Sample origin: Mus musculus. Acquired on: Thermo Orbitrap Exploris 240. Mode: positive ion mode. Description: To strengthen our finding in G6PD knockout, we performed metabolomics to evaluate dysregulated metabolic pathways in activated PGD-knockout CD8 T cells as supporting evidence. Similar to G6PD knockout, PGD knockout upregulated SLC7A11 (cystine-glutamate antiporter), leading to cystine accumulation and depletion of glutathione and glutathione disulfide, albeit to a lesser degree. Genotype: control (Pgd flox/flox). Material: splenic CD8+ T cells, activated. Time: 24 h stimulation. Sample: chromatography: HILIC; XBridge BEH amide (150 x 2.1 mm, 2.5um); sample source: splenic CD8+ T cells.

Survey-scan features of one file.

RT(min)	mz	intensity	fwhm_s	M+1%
2.73	387.104	9.6e4	4	-
2.73	463.131	9.5e4	6	-
2.73	536.166	9.3e4	17	-
2.73	208.169	9.1e4	6	-
2.73	529.248	7.7e4	9	-
2.73	276.939	7.5e4	11	-
2.73	586.453	7.4e4	5	-
2.73	184.133	7.1e4	8	-
2.73	762.559	6.6e4	4	-
2.73	182.154	6.5e4	6	-
2.73	851.252	6.0e4	6	-
2.73	151.111	5.9e4	6	-
2.73	193.143	5.3e4	6	-
2.75	702.537	5.0e5	6	34
2.75	309.113	3.9e5	6	27
2.75	686.232	2.7e5	7	36
2.75	146.118	2.7e5	5	-
2.75	368.228	2.3e5	5	-
2.75	306.192	2.1e5	5	-
2.75	447.201	1.8e5	6	-
2.75	158.117	1.8e5	9	-
2.75	207.159	1.6e5	6	-
2.75	156.149	1.3e5	7	-
2.75	691.187	1.3e5	7	-
2.75	267.975	1.3e5	12	-
2.75	151.012	1.3e5	11	-
2.75	202.144	1.3e5	6	-
2.75	572.437	1.3e5	4	-
2.75	442.338	1.3e5	4	-
2.75	332.280	1.2e5	6	-
2.75	429.191	1.2e5	6	-
2.75	308.208	9.8e4	6	-
2.75	382.244	9.2e4	4	-
2.75	312.216	8.9e4	5	-
2.75	134.117	8.0e4	7	-
2.75	464.374	7.8e4	6	-
2.75	332.243	6.1e4	8	-
2.75	374.254	4.7e4	8	-
2.77	532.356	4.9e5	13	32
2.77	688.521	4.0e5	5	38
2.77	335.106	3.4e5	13	19
2.77	352.233	2.8e5	5	-
2.77	347.083	2.0e5	6	-
2.77	714.263	2.0e5	10	38
2.77	194.886	1.5e5	20	-
2.77	292.212	1.4e5	6	-
2.77	538.164	1.4e5	5	-
2.77	492.259	1.0e5	8	-
2.77	170.117	9.1e4	31	-
2.77	304.176	6.4e4	13	-
2.78	382.216	5.0e5	4	-
2.78	836.545	3.8e5	4	-
2.78	707.104	3.6e5	4	-
2.78	202.089	3.5e5	5	-
2.78	977.325	2.0e5	10	61
2.78	971.574	1.4e5	6	-
2.78	228.159	1.4e5	5	-
2.78	199.169	1.3e5	8	-
2.78	142.123	1.2e5	8	-
2.78	219.105	1.2e5	8	-
2.78	134.096	1.1e5	9	-
2.78	243.207	1.1e5	7	-
2.78	678.160	1.0e5	4	-
2.78	291.116	9.9e4	9	-
2.78	924.270	9.7e4	6	85
2.78	175.123	8.4e4	7	-
2.78	184.169	7.9e4	5	-
2.78	364.233	7.4e4	12	-
2.78	338.163	6.4e4	7	-
2.78	464.228	6.2e4	7	-
2.80	904.591	6.9e5	4	52
2.80	408.232	6.0e5	4	-
2.80	796.544	5.7e5	4	32
2.80	778.575	3.5e5	5	40
2.80	788.523	2.9e5	5	-
2.80	722.510	2.8e5	9	42
2.80	159.047	2.8e5	4	-
2.80	281.138	2.3e5	4	-
2.80	326.196	1.5e5	6	-
2.80	174.058	1.4e5	7	-
2.80	838.563	1.2e5	12	-
2.81	185.128	6.3e5	4	-
2.81	251.185	2.9e5	6	-
2.81	159.092	2.4e5	5	-
2.81	840.571	2.4e5	4	-
2.81	136.076	1.7e5	6	-
2.83	880.587	6.4e5	5	54
2.83	327.337	5.1e5	4	-
2.83	545.207	4.4e5	4	-
2.83	300.290	3.7e5	4	-
2.83	353.117	3.5e5	4	-
2.83	227.658	3.2e5	6	-
2.83	878.571	2.9e5	5	63
2.83	879.307	2.3e5	4	-
2.83	244.191	1.9e5	3	-
2.83	191.081	1.8e5	5	-
2.83	739.512	1.7e5	5	-
2.83	218.175	1.6e5	4	-
2.83	816.592	1.4e5	5	-
2.83	714.509	1.3e5	6	-
2.83	738.544	1.3e5	8	-
2.83	812.547	9.7e4	10	-
2.84	692.524	7.6e5	5	45
2.84	822.602	7.4e5	7	51
2.84	820.586	7.1e5	7	45
2.84	550.388	6.8e5	4	-
2.84	818.607	6.1e5	5	57
2.84	508.377	5.9e5	5	29
2.84	454.293	5.6e5	4	-
2.84	728.525	5.6e5	5	53
2.84	742.540	5.2e5	8	46
2.84	798.566	5.2e5	4	46
2.84	546.356	5.0e5	5	28
2.84	520.341	4.9e5	5	27
2.84	572.372	4.7e5	4	-
2.84	570.356	4.6e5	5	-
2.84	716.524	4.4e5	7	46
2.84	910.634	4.3e5	7	79
2.84	718.575	4.3e5	18	48
2.84	820.622	4.3e5	6	50
2.84	744.591	4.2e5	19	50
2.84	750.566	3.9e5	5	47
2.84	790.575	3.8e5	5	48
2.84	824.581	3.6e5	4	61
2.84	299.306	3.5e5	4	-
2.84	826.598	3.5e5	5	53
2.84	818.571	3.4e5	7	55
2.84	548.372	3.3e5	4	-
2.84	568.340	3.3e5	4	-
2.84	480.309	3.3e5	4	-
2.84	740.558	3.3e5	5	48
2.84	702.509	3.1e5	5	-
2.84	298.347	3.1e5	4	-
2.84	800.581	2.9e5	4	-
2.84	776.582	2.8e5	4	-
2.84	675.545	2.8e5	6	50
2.84	538.387	2.7e5	5	-
2.84	343.296	2.6e5	5	-
2.84	466.330	2.6e5	4	-
2.84	914.664	2.5e5	18	53
2.84	438.298	2.5e5	4	-
2.84	506.361	2.3e5	4	-
2.84	700.574	2.2e5	7	-
2.84	689.560	2.1e5	5	-
2.84	690.508	2.0e5	5	-
2.84	748.550	2.0e5	4	-
2.84	846.602	1.9e5	6	70
2.84	822.565	1.9e5	4	-
2.84	508.340	1.9e5	5	-
2.84	502.293	1.8e5	4	-
2.84	552.404	1.8e5	4	-
2.84	726.509	1.7e5	5	-
2.84	783.526	1.7e5	6	68
2.84	676.493	1.7e5	4	-
2.84	862.280	1.6e5	4	-
2.84	189.058	1.5e5	6	-
2.84	510.393	1.5e5	4	-
2.84	828.555	1.5e5	5	-
2.84	814.562	1.4e5	4	-
2.84	809.540	1.4e5	5	-
2.84	809.550	1.3e5	6	-
2.84	783.622	1.1e5	5	-
2.86	494.325	4.0e5	6	-
2.86	482.361	3.2e5	7	-
2.86	692.559	1.5e5	18	-
2.86	518.323	1.4e5	6	-
2.86	203.085	1.1e5	36	-
2.88	152.128	4.5e5	38	-
2.88	212.149	1.8e5	29	-
2.88	177.112	1.7e5	11	-
2.88	266.105	1.1e5	20	-
2.89	121.966	5.7e5	9	-
2.89	388.254	5.3e5	30	-
2.89	133.086	4.8e5	11	-
2.89	252.939	2.8e5	7	-
2.89	327.201	1.5e5	13	-
2.89	284.179	1.4e5	19	-
2.89	162.009	1.4e5	17	-
2.89	190.144	1.3e5	21	-
2.89	364.142	1.1e5	8	-
2.89	284.295	9.9e4	11	-
2.89	128.070	9.5e4	19	-
2.89	346.132	9.1e4	5	-
2.89	226.122	8.1e4	20	-
2.89	223.063	7.5e4	6	-
2.89	816.622	7.2e4	6	-
2.89	164.007	6.0e4	4	-
2.91	337.143	1.3e5	22	-
2.91	168.123	1.2e5	19	-
2.91	122.081	1.2e5	7	-
2.91	484.190	9.2e4	15	-
2.91	223.045	9.0e4	6	-
2.91	131.118	7.5e4	19	-
2.92	123.964	2.2e5	26	-
2.92	514.317	8.9e4	13	-
2.92	430.244	6.2e4	9	-
2.94	808.566	2.6e5	9	-
2.94	186.221	2.5e5	31	-
2.94	404.207	5.3e4	11	-
2.95	291.116	1.2e5	14	-
2.95	260.237	7.7e4	11	-
2.97	782.551	2.7e5	9	-
2.97	808.536	1.5e5	16	-
2.97	760.539	1.0e5	22	-
2.97	149.013	9.0e4	5	-
2.97	217.107	6.6e4	18	-
2.97	237.946	6.5e4	5	-
2.97	801.621	6.3e4	20	-
2.99	240.180	4.2e5	7	-
2.99	159.149	3.4e5	6	-
2.99	708.515	3.4e5	8	51
2.99	382.216	2.7e5	5	-
2.99	436.342	2.3e5	8	-
2.99	328.233	1.3e5	7	-
2.99	196.154	8.4e4	4	-
2.99	761.544	8.2e4	18	-
2.99	125.107	7.6e4	4	-
2.99	720.588	7.0e4	13	-
2.99	586.234	7.0e4	12	-
2.99	382.201	6.4e4	5	-
2.99	739.588	6.2e4	8	-
2.99	772.620	6.0e4	20	-
2.99	317.216	6.0e4	14	-
3.00	354.185	7.7e5	7	20
3.00	380.164	5.1e5	7	21
3.00	182.165	5.0e5	5	-
3.00	488.301	4.7e5	6	28
3.00	309.136	4.0e5	12	-
3.00	184.181	3.8e5	6	-
3.00	284.207	3.3e5	8	-
3.00	167.154	2.6e5	4	-
3.00	183.149	2.5e5	5	-
3.00	300.217	1.8e5	8	-
3.00	239.139	1.5e5	6	-
3.00	141.138	1.3e5	4	-
3.00	156.149	1.1e5	5	-
3.00	409.200	1.1e5	8	-
3.00	223.144	9.5e4	5	-
3.00	776.608	6.9e4	20	-
3.00	706.581	6.5e4	7	-
3.00	202.144	6.2e4	6	-
3.02	306.291	1.6e5	10	-
3.02	617.247	1.6e5	12	-
3.02	324.183	5.8e4	22	-
3.02	468.390	5.2e4	7	-
3.02	181.122	4.9e4	11	-
3.02	881.590	4.9e4	4	-
3.03	368.183	4.3e5	18	-
3.03	760.525	1.5e5	11	-
3.03	810.559	1.2e5	10	-
3.03	520.342	9.8e4	5	-
3.03	177.102	9.7e4	25	-
3.03	783.536	8.2e4	11	-
3.03	273.091	7.9e4	15	-
3.03	546.355	7.7e4	9	-
3.03	438.379	7.6e4	10	-
3.03	207.159	6.8e4	21	-
3.03	211.133	6.5e4	16	-
3.03	454.293	6.4e4	9	-
3.03	731.607	6.3e4	9	-
3.03	253.227	6.0e4	26	-
3.03	169.133	5.6e4	14	-
3.03	213.148	5.5e4	15	-
3.05	309.117	3.1e5	9	18
3.05	307.111	2.1e5	16	-
3.05	154.123	2.0e5	15	-
3.05	184.060	2.0e5	18	-
3.05	760.549	1.8e5	12	-
3.05	223.154	1.3e5	16	-
3.05	309.145	1.2e5	14	-
3.05	174.149	1.2e5	26	-
3.05	811.668	1.0e5	15	-
3.05	815.636	9.1e4	21	-
3.05	168.102	8.9e4	18	-
3.05	824.653	8.1e4	19	-
3.05	818.639	7.9e4	25	-
3.05	676.548	6.5e4	4	-
3.05	228.268	6.4e4	10	-
3.05	243.087	6.1e4	8	-
3.05	128.107	5.8e4	11	-
3.05	172.097	5.7e4	12	-
3.05	146.117	5.7e4	14	-
3.06	162.058	4.6e5	10	-
3.06	774.603	4.5e5	21	45
3.06	468.309	2.0e5	9	-
3.06	840.644	1.8e5	22	-
3.06	179.128	1.5e5	13	-
3.06	800.618	1.3e5	21	-
3.06	178.070	9.3e4	9	-
3.06	189.058	8.5e4	9	-
3.06	450.322	7.6e4	12	-
3.06	866.664	7.5e4	18	-
3.06	518.322	6.9e4	10	-
3.06	309.149	6.9e4	9	-
3.06	145.032	6.7e4	8	-
3.06	174.058	6.7e4	10	-
3.06	786.551	6.2e4	14	-
3.06	179.089	5.9e4	19	-
3.06	618.250	5.8e4	8	-
3.06	250.061	5.7e4	6	-
3.06	131.070	5.4e4	11	-
3.06	171.112	5.3e4	26	-
3.06	216.159	5.3e4	13	-
3.06	281.138	4.8e4	9	-
3.08	687.216	5.1e5	11	42
3.08	163.075	2.8e5	16	-
3.08	138.091	2.5e5	19	-
3.08	284.331	2.0e5	16	-
3.08	312.362	1.7e5	18	-
3.08	184.096	1.3e5	12	-
3.08	343.295	1.2e5	10	-
3.08	130.159	1.1e5	34	-
3.08	369.176	9.8e4	16	-
3.08	198.149	8.6e4	19	-
3.08	299.149	6.7e4	9	-
3.08	346.131	6.4e4	7	-
3.08	227.128	6.3e4	8	-
3.08	445.234	5.8e4	12	-
3.08	256.300	5.5e4	10	-
3.08	230.175	5.4e4	14	-
3.10	331.109	4.0e5	15	15
3.10	309.142	1.5e5	16	-
3.10	270.306	8.9e4	10	-
3.10	226.180	8.3e4	13	-
3.10	364.142	6.7e4	8	-
3.10	215.175	6.2e4	18	-
3.10	211.144	6.2e4	7	-
3.10	152.100	6.0e4	8	-
3.10	760.644	5.8e4	6	-
3.10	166.086	5.7e4	8	-
3.10	239.128	5.3e4	16	-
3.10	185.117	4.9e4	9	-
3.11	270.324	7.4e4	21	-
3.11	171.138	6.3e4	16	-
3.11	214.144	5.9e4	13	-
3.11	223.045	5.9e4	6	-
3.11	130.086	5.0e4	9	-
3.11	174.112	4.9e4	16	-
3.13	393.159	1.2e5	17	-
3.13	347.083	8.9e4	15	-
3.14	210.898	6.4e4	10	-
3.14	339.149	4.1e4	8	-
3.14	548.364	4.0e4	8	-
3.14	327.149	4.0e4	42	-
3.16	353.117	4.9e5	14	17
3.16	324.846	8.3e4	8	-
3.16	212.897	5.3e4	5	-
3.16	250.941	4.5e4	4	-
3.16	133.105	3.8e4	50	-
3.18	382.200	1.1e5	12	-
3.18	322.848	5.9e4	7	-
3.18	381.167	5.5e4	9	-
3.18	290.123	5.4e4	44	-
3.18	355.188	5.3e4	6	-
3.18	433.284	5.0e4	45	-
3.19	149.013	8.6e4	6	-
3.19	311.163	7.1e4	11	-
3.19	770.604	7.0e4	6	-
3.19	237.946	5.2e4	5	-
3.19	574.241	5.0e4	7	-
3.19	328.211	3.7e4	8	-
3.21	148.133	2.0e5	6	-
3.21	382.216	1.9e5	6	-
3.21	134.117	1.5e5	15	-
3.21	409.200	1.2e5	21	-
3.21	157.129	8.8e4	5	-
3.21	228.170	5.9e4	11	-
3.21	239.944	5.0e4	6	-
3.23	239.140	1.6e5	9	-
3.23	225.159	6.9e4	8	-
3.23	223.144	5.1e4	8	-
3.23	186.125	5.0e4	16	-
3.23	312.147	4.0e4	25	-
3.26	310.167	5.0e4	38	-
3.26	180.108	3.7e4	13	-
3.28	564.359	6.0e4	27	-
3.31	156.149	4.6e5	24	5
3.31	344.207	1.3e5	22	16
3.31	298.186	4.6e4	31	-
3.33	201.160	5.8e5	16	6
3.33	158.118	5.7e5	9	6
3.33	212.212	4.1e5	6	8
3.33	143.154	3.8e5	6	-
3.33	125.107	3.5e5	6	-
3.33	223.191	2.8e5	5	-
3.33	183.162	2.5e5	4	-
3.33	251.223	2.4e5	5	-
3.33	140.107	2.4e5	14	-
3.33	291.166	2.2e5	4	-
3.33	289.169	2.2e5	4	-
3.33	238.227	1.9e5	6	-
3.33	144.138	1.8e5	6	-
3.33	382.216	1.7e5	7	19
3.33	160.133	1.6e5	14	-
3.33	229.191	1.4e5	6	-
3.33	142.122	1.4e5	27	-
3.33	453.235	1.2e5	4	-
3.33	228.207	1.1e5	4	-
3.33	400.121	1.0e5	5	-
3.33	226.191	9.6e4	6	-
